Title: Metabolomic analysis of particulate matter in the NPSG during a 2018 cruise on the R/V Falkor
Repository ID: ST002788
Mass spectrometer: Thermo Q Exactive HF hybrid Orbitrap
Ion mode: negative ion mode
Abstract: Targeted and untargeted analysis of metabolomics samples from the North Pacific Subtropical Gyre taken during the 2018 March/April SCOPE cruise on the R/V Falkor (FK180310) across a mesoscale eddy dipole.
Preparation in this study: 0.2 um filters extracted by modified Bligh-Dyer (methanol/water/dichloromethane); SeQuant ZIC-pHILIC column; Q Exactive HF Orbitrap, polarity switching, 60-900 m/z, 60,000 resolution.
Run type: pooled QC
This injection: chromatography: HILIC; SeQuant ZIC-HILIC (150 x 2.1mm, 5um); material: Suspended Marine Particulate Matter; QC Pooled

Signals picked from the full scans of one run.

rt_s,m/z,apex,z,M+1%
1025,120.056,6.3e5,-,-
1025,186.078,3.3e5,-,-
1025,121.040,3.2e5,-,-
1025,152.046,1.9e5,-,-
1025,191.057,1.5e5,-,-
1025,134.071,1.4e5,-,-
1025,108.039,1.4e5,-,-
1025,213.089,1.3e5,-,-
1025,225.090,1.2e5,-,-
1025,135.030,1.0e5,-,-
1025,94.029,1.0e5,-,-
1026,160.979,1.0e5,-,-
1026,166.062,9.4e4,-,-
1027,67.029,1.1e5,-,-
1027,155.071,1.1e5,-,-
1028,256.947,1.2e5,-,-
1028,191.093,1.0e5,-,-
1029,137.940,8.3e4,-,-
1030,60.979,1.0e5,-,-
1031,61.003,2.0e5,-,-
1031,100.039,1.5e5,-,-
1031,72.008,1.0e5,-,-
1032,60.957,2.8e5,-,-
1032,60.976,1.7e5,-,-
1032,129.018,1.4e5,-,-
1032,83.993,1.3e5,-,-
1032,213.149,1.2e5,-,-
1032,97.065,1.0e5,-,-
1032,117.003,9.8e4,-,-
1033,139.050,1.2e5,-,-
1033,289.130,9.5e4,-,-
1034,61.027,2.9e5,-,-
1034,227.444,1.7e5,-,-
1034,117.018,1.6e5,-,-
1034,116.019,8.2e4,-,-
1035,61.017,4.5e5,-,-
1036,259.119,1.4e5,-,-
1036,171.102,1.0e5,-,-
1037,61.010,1.4e5,-,-
1038,125.899,1.6e5,-,-
1038,137.940,1.3e5,-,-
1039,238.892,1.3e5,-,-
1040,80.964,5.1e5,-,-
1042,60.974,1.7e5,-,-
1042,213.150,9.7e4,-,-
1043,156.000,1.5e5,-,-
1044,66.009,6.1e5,-,-
1044,61.001,5.1e5,-,-
1044,124.051,4.3e5,-,-
1044,152.046,2.0e5,-,-
1044,111.019,1.9e5,-,-
1044,108.056,1.3e5,-,-
1044,171.139,1.0e5,-,-
1045,155.071,7.8e4,-,-
1046,346.872,1.5e5,-,-
1046,97.065,9.8e4,-,-
1046,216.089,1.9e5,-,-
1046,94.029,1.3e5,-,-
1046,117.003,9.0e4,-,-
1047,107.043,4.3e5,-,-
1047,160.051,2.6e5,-,-
1047,172.062,2.5e5,-,-
1047,160.979,1.3e5,-,-
1047,158.047,1.2e5,-,-
1047,191.057,1.1e5,-,-
1048,61.017,3.8e5,-,-
1048,206.952,3.5e5,-,-
1048,214.071,3.3e5,-,-
1049,61.027,2.6e5,-,-
1049,89.013,1.3e5,-,-
1049,95.979,1.1e5,-,-
1049,103.039,8.9e4,-,-
1049,87.019,8.6e4,-,-
1050,72.008,1.2e5,-,-
1050,107.037,1.0e5,-,-
1052,93.008,3.0e5,-,-
1052,146.035,2.3e5,-,-
1052,256.237,1.4e5,-,-
1052,225.004,8.7e4,-,-
1053,210.078,1.4e5,-,-
1053,256.947,1.1e5,-,-
1054,136.051,6.0e5,-,-
1054,66.009,2.9e5,-,-
1054,113.035,1.5e5,-,-
1054,138.030,1.4e5,-,-
1054,139.050,1.3e5,-,-
1054,84.019,1.3e5,-,-
1055,61.036,2.3e5,-,-
1055,183.067,8.3e4,-,-
1056,123.019,1.4e5,-,-
1056,108.056,1.2e5,-,-
1056,187.097,6.3e4,-,-
1057,149.046,2.4e5,-,-
1057,119.061,1.2e5,-,-
1057,171.102,9.8e4,-,-
1057,108.039,1.2e5,-,-
1057,191.093,1.2e5,-,-
1058,166.054,1.2e5,-,-
1058,135.982,1.0e5,-,-
1059,138.019,1.0e5,-,-
1059,137.940,1.0e5,-,-
1061,60.974,2.1e5,-,-
1061,129.018,1.1e5,-,-
1061,219.088,7.6e4,-,-
1064,193.973,7.1e4,-,-
1065,61.027,2.3e5,-,-
1065,61.010,1.9e5,-,-
1066,66.009,4.8e5,-,-
1067,61.998,1.5e5,-,-
1067,123.019,8.6e4,-,-
1067,60.976,1.2e5,-,-
1068,123.901,3.0e5,-,-
1070,227.441,1.8e5,-,-
1070,87.019,1.0e5,-,-
1071,60.957,2.8e5,-,-
1071,107.037,1.2e5,-,-
1071,256.947,1.0e5,-,-
1072,128.034,1.5e5,-,-
1073,346.872,1.2e5,-,-
1073,92.959,1.1e5,-,-
1073,61.010,1.1e5,-,-
1073,83.049,8.6e4,-,-
1073,105.935,8.4e4,-,-
1074,136.076,9.5e4,-,-
1075,61.017,3.9e5,-,-
1075,113.035,1.7e5,-,-
1075,127.050,1.1e5,-,-
1076,137.940,9.3e4,-,-
1076,201.113,7.3e4,-,-
1077,152.046,1.4e5,-,-
1078,157.051,6.3e5,-,-
1078,150.067,5.5e5,-,-
1078,133.051,5.4e5,-,-
1078,90.009,5.1e5,-,-
1078,175.062,5.0e5,-,-
1078,189.078,3.6e5,-,-
1078,133.040,3.6e5,-,-
1078,95.024,3.6e5,-,-
1078,202.073,3.5e5,-,-
1078,162.067,3.3e5,-,-
1078,119.024,3.2e5,-,-
1078,160.051,3.1e5,-,-
1078,198.078,3.1e5,-,-
1078,177.077,2.9e5,-,-
1078,146.072,2.8e5,-,-
1078,164.046,2.8e5,-,-
1078,216.089,2.7e5,-,-
1078,135.055,2.4e5,-,-
1078,173.082,2.3e5,-,-
1078,190.073,2.3e5,-,-
1078,146.035,2.3e5,-,-
1078,178.062,2.2e5,-,-
1078,116.024,2.2e5,-,-
1078,185.082,1.8e5,-,-
1078,184.063,1.8e5,-,-
1078,174.067,1.6e5,-,-
1078,60.974,1.6e5,-,-
1078,191.057,1.5e5,-,-
1078,139.050,1.5e5,-,-
1078,138.030,1.2e5,-,-
1078,96.056,1.1e5,-,-
1078,120.019,1.5e5,-,-
1078,284.268,1.5e5,-,-
1078,171.102,1.1e5,-,-
1079,116.019,1.0e5,-,-
1079,166.054,1.0e5,-,-
1081,61.003,2.8e5,-,-
1081,116.933,1.3e5,-,-
1081,157.086,9.9e4,-,-
1082,61.009,1.6e5,-,-
1083,61.005,1.6e5,-,-
1083,83.993,1.3e5,-,-
1084,112.985,8.7e4,-,-
1085,227.440,2.2e5,-,-
1085,155.071,1.2e5,-,-
1087,80.011,1.3e5,-,-
1087,180.958,7.5e4,-,-
1088,61.026,2.4e5,-,-
1088,147.030,8.9e4,-,-
1088,107.037,1.2e5,-,-
1088,259.119,1.1e5,-,-
1088,184.062,7.9e4,-,-
1088,140.046,7.5e4,-,-
1089,61.027,2.7e5,-,-
1089,129.091,1.8e5,-,-
1089,227.441,1.8e5,-,-
1089,346.872,1.4e5,-,-
1089,129.018,1.2e5,-,-
1090,133.984,5.2e5,-,-
1090,207.953,9.2e4,-,-
1091,115.075,4.6e5,-,-
1091,134.960,1.5e5,-,-
1091,61.037,1.2e5,-,-
1091,125.899,1.0e5,-,-
1092,61.008,1.4e5,-,-
1092,185.082,1.1e5,-,-
1092,94.029,9.9e4,-,-
1092,210.078,8.7e4,-,-
1093,157.086,7.8e4,-,-
1094,115.039,2.9e5,-,-
